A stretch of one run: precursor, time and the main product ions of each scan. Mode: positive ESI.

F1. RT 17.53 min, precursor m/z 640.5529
m/z (Th)   height
=====================
635.2065   8
622.3058   4
613.3134   4
612.2935   13
596.3062   3
571.2679   7
570.2694   4
553.1709   7
528.2501   12
527.2197   32
478.2310   4
460.3195   6
444.9338   7
427.2693   34
357.9844   5
314.0870   6
287.0224   3
215.0825   4
214.0739   48
197.1671   12
196.0749   100
186.1323   7

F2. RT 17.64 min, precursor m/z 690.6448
m/z (Th)   height
=====================
673.3348   3
579.2963   5
578.2291   16
577.2192   58
565.1760   6
564.2127   29
563.2366   100
478.2034   4
477.2570   9
464.1770   8
463.2200   24
368.1277   9
354.0930   5
352.1439   5
351.1074   16
350.1262   86
337.0526   8
336.0800   41
250.0376   6
233.0575   3
232.0504   13
218.0630   5

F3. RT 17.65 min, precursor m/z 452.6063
m/z (Th)   height
=====================
381.3824   2
380.3070   11
352.2805   5
326.2668   2
325.2765   24
324.2708   100
156.0247   3

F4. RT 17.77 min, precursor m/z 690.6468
m/z (Th)   height
=====================
646.2590   3
578.1663   12
577.1927   54
565.2407   3
564.2214   27
563.2242   100
549.4918   5
481.2365   3
478.2208   5
477.1961   12
464.1438   7
463.1824   28
368.1136   8
354.1122   6
352.1069   5
351.1290   22
350.1277   83
337.1095   6
336.1271   44
250.0441   5
232.0887   16
218.0900   4

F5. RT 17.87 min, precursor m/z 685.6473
m/z (Th)   height
=====================
683.4160   2
669.2626   9
668.3012   25
667.7056   2
666.5340   2
665.6359   2
642.2487   3
641.2778   29
640.2648   100
639.8258   5
613.2705   4
527.2775   5
427.1869   8
214.0921   5
196.0788   8

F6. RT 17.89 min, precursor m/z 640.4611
m/z (Th)   height
=====================
631.6914   5
613.2222   8
612.2980   15
572.3173   4
571.2777   4
553.2069   3
540.2742   5
528.2214   15
527.2321   30
511.0531   3
445.1408   3
428.2000   10
427.1954   22
336.3427   5
314.0575   5
301.0177   3
214.9635   4
214.0466   49
210.1558   4
197.0407   7
196.0669   100
185.9880   6

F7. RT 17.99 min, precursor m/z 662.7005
m/z (Th)   height
=====================
551.2166   7
550.1953   25
549.2098   100
450.1617   9
449.1837   30
355.1053   4
354.1198   13
337.0958   23
336.1206   89
236.0385   5
218.0507   11

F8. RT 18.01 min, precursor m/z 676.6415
m/z (Th)   height
=====================
619.3134   2
565.2415   5
564.2277   29
563.2253   100
550.1801   11
549.2141   54
464.2209   5
463.1929   30
450.1569   3
449.1937   15
368.1505   7
354.0931   13
352.0437   3
351.0939   7
350.1464   44
337.0799   20
336.1179   82
236.1086   4
232.0078   6
219.0721   4
218.0696   9
210.0437   3

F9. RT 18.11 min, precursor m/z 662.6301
m/z (Th)   height
=====================
607.3013   2
551.2115   7
550.2020   33
549.2148   100
467.2145   3
450.1894   5
449.1628   31
355.1186   2
354.1184   10
338.0929   5
337.1072   18
336.1255   89
236.0885   3
218.0962   14

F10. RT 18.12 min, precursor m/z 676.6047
m/z (Th)   height
=====================
631.3142   4
565.1832   5
564.2119   33
563.2374   100
551.1328   3
550.2361   12
549.2284   43
465.1938   4
464.2264   8
463.2004   33
450.2049   4
449.1750   11
368.1494   3
354.1227   16
351.1568   12
350.0930   50
337.1401   21
336.1158   95
250.1313   3
236.0316   4
232.0592   9
218.0382   14

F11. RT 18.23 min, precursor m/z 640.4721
m/z (Th)   height
=====================
635.3229   5
622.5870   5
613.2812   6
612.2525   20
610.8595   3
528.1865   8
527.2101   49
446.0972   3
429.1866   2
428.2403   10
427.2125   38
399.1775   2
314.1248   7
215.0531   8
214.0576   50
197.0138   10
196.0793   100
186.0836   6

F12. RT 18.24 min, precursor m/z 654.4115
m/z (Th)   height
=====================
649.3069   7
648.1725   4
644.8589   4
636.1217   4
626.3027   23
552.6700   7
542.1459   11
541.2587   38
528.1984   4
527.2493   22
442.2070   8
441.1989   26
427.1775   17
314.1060   5
229.0634   7
228.1036   20
214.0336   55
211.0655   6
210.0722   100
197.0053   5
196.0845   95
186.0462   9

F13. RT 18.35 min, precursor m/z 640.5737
m/z (Th)   height
=====================
623.3897   4
613.2231   3
612.2702   14
529.2421   4
528.2245   16
527.2216   37
444.8767   3
428.2481   7
427.1570   24
426.8692   3
426.3665   2
399.0187   3
314.0840   5
268.1693   2
215.0904   8
214.0474   58
197.0257   12
196.0850   100
186.0259   8

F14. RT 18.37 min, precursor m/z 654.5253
m/z (Th)   height
=====================
649.2612   10
640.3091   5
627.3477   5
626.2628   25
542.2744   12
541.2371   43
528.1863   8
527.2047   22
459.1143   6
445.2504   4
442.2350   7
441.2022   22
427.1502   11
314.1313   6
228.1076   31
214.0587   57
211.1003   9
210.1040   100
200.1446   9
197.0616   10
196.0715   66
186.1185   4

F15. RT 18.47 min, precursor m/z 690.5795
m/z (Th)   height
=====================
682.3429   4
591.3665   5
579.1559   6
578.2683   12
577.2457   52
565.1468   6
564.2602   23
563.2439   100
549.4852   8
477.2870   19
464.2021   5
463.2010   24
369.1772   5
368.1296   10
354.1497   5
352.0616   5
351.1250   19
350.1093   88
337.1277   7
336.1064   51
232.0630   15
218.0363   4

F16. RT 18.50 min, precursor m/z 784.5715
m/z (Th)   height
=====================
774.2299   23
766.3134   24
760.8117   23
752.5744   33
749.7054   30
747.5477   42
739.2481   100
738.1130   30
737.4530   36
736.5703   26
736.2747   74
705.5543   21
685.3986   32
680.1885   22
641.1788   25
601.5309   23
593.8425   35
542.4330   23
511.2057   21
487.0869   40
416.0717   23
359.1078   25

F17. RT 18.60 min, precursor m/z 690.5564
m/z (Th)   height
=====================
668.2938   8
657.7311   4
656.6163   4
642.6092   4
578.2642   12
577.1980   62
565.2751   5
564.1597   22
563.2378   96
549.3862   6
479.1027   5
478.1656   7
477.2325   16
463.2157   32
368.1682   11
354.0270   5
351.1210   17
350.1350   100
337.1547   7
336.1001   53
232.0843   18
218.0437   12

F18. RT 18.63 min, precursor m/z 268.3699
m/z (Th)   height
=====================
266.8607   60
262.8655   34
257.0224   28
251.0849   100
249.9875   23
249.1244   22
240.8343   24
235.8344   28
225.9623   25
210.9836   25
199.9597   20
183.9279   26
174.8568   32
154.8605   62
128.1156   29

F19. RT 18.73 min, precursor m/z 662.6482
m/z (Th)   height
=====================
651.2877   3
608.3110   2
607.2520   11
552.1642   3
551.2161   15
550.1837   23
549.2051   100
495.1806   5
467.1927   3
450.2190   8
449.1664   38
354.1009   7
338.0338   2
337.0523   12
336.0852   83
235.9999   4
218.0394   7

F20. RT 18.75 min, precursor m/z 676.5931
m/z (Th)   height
=====================
670.2099   3
657.2958   4
654.3438   4
632.4425   5
631.3618   4
565.2625   9
564.2242   29
563.2322   100
550.1965   6
549.1996   49
481.1484   4
464.2130   7
463.1678   27
449.1963   23
368.0311   4
354.1055   9
351.1912   5
350.1147   49
337.1436   19
336.0997   99
232.0901   7
218.0186   11

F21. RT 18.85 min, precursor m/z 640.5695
m/z (Th)   height
=====================
623.9595   2
613.2296   4
612.2894   13
593.9801   3
586.7096   2
542.5276   4
528.2183   12
527.2024   34
526.8856   3
444.9825   3
428.2348   7
427.1944   24
426.7359   3
416.1131   3
315.1227   3
314.1130   5
215.0052   7
214.0607   45
210.1191   3
197.0686   10
196.0352   100
186.0706   11

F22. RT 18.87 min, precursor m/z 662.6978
m/z (Th)   height
=====================
654.2259   2
648.3988   2
643.4396   2
617.5784   4
608.2263   3
607.2273   9
563.3344   3
552.2551   6
551.2180   20
550.2157   20
549.2155   100
539.5570   2
495.2048   9
450.0883   6
449.1946   27
354.1367   12
338.1589   4
337.1109   18
336.1128   83
218.0645   8

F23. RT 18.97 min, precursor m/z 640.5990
m/z (Th)   height
=====================
613.2361   4
612.2622   17
528.1792   12
527.2679   34
445.1482   4
428.2859   4
427.1815   22
314.1106   5
268.1160   3
215.1161   6
214.0481   40
197.1685   3
197.0105   6
196.0656   100
186.0127   5

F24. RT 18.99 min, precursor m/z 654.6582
m/z (Th)   height
=====================
641.2186   4
640.2448   5
626.2296   26
542.1292   5
541.2114   37
528.1544   5
527.2668   21
526.1894   4
442.1766   8
441.2825   5
441.1488   18
427.2957   8
314.1554   6
228.1006   31
215.0576   6
214.0881   42
211.1150   7
210.0809   100
200.0866   5
197.1651   6
196.0510   55
186.0256   6

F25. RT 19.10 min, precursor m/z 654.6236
m/z (Th)   height
=====================
640.2544   7
626.2297   14
542.2480   13
541.2198   39
528.2144   7
527.2310   23
459.1714   7
442.2243   6
441.2030   34
428.1372   5
427.1741   14
328.1320   3
314.0833   9
228.0659   24
215.0611   7
214.0824   42
211.0474   11
210.1072   100
199.9360   3
197.0950   14
196.0793   93
186.1458   7

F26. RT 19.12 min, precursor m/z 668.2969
m/z (Th)   height
=====================
655.2005   8
654.3105   11
641.3292   5
640.2712   13
556.3284   4
555.2759   9
542.3599   3
542.2015   8
541.2162   30
459.0295   6
455.2945   9
454.9950   3
441.2173   19
328.1219   4
314.0141   3
229.1119   3
228.0702   44
214.0321   17
211.0539   9
210.0800   100
200.1068   8
196.0611   18

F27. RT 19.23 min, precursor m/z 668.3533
m/z (Th)   height
=====================
655.3635   5
654.3221   5
641.8353   3
641.2712   3
640.2759   18
555.2870   15
542.1503   6
541.2123   33
513.1614   3
474.0750   3
455.2126   6
442.2051   3
442.0251   2
441.2364   22
381.7746   2
228.0587   34
214.0722   18
211.0953   10
210.0621   100
200.0476   7
196.1877   2
196.0432   11

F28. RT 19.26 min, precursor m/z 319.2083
m/z (Th)   height
=====================
302.0805   16
301.0484   100
300.1829   8
299.2417   44
284.0669   14
283.0587   85
267.9144   4
266.9995   16
265.0410   8
258.0879   10
257.0528   7
255.1193   5
250.0594   3
248.9841   10
233.0393   3
231.0012   28
217.0264   6
215.0455   3
204.9486   7
202.9771   4
156.0364   3
136.9761   2

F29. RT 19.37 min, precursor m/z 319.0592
m/z (Th)   height
=====================
302.0527   20
301.0603   100
300.2510   8
299.2165   46
288.9601   2
284.0624   17
283.0833   93
266.9871   23
264.9971   6
258.0803   5
257.0762   13
255.0460   7
249.0055   15
232.0262   4
230.9856   41
217.0543   7
214.9191   3
204.9972   6
202.9852   3
200.9681   2
186.9783   5
137.0493   3

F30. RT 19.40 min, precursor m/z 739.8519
m/z (Th)   height
=====================
734.8671   92
732.1899   40
721.5225   22
710.0843   28
694.8419   24
694.6475   14
694.0897   17
693.6779   15
686.7722   21
655.7095   55
641.2092   24
640.1584   21
562.4282   17
554.0543   72
531.4852   16
499.0844   20
498.0532   28
481.0670   100
345.9207   34
326.9595   22
309.8975   21
282.9598   15

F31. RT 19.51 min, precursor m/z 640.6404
m/z (Th)   height
=====================
613.3033   47
612.1472   53
527.2097   35
428.1780   28
427.1778   29
215.0435   3
214.0448   49
197.1667   2
196.1409   100

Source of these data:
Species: Fungi
Instrument: amaZon X
Preparation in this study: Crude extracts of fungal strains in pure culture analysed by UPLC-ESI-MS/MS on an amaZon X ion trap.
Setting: root endosphere isolate
Method: UPLC-ESI-MS/MS, amaZon X
Material: crude extract of pure fungal culture
Title: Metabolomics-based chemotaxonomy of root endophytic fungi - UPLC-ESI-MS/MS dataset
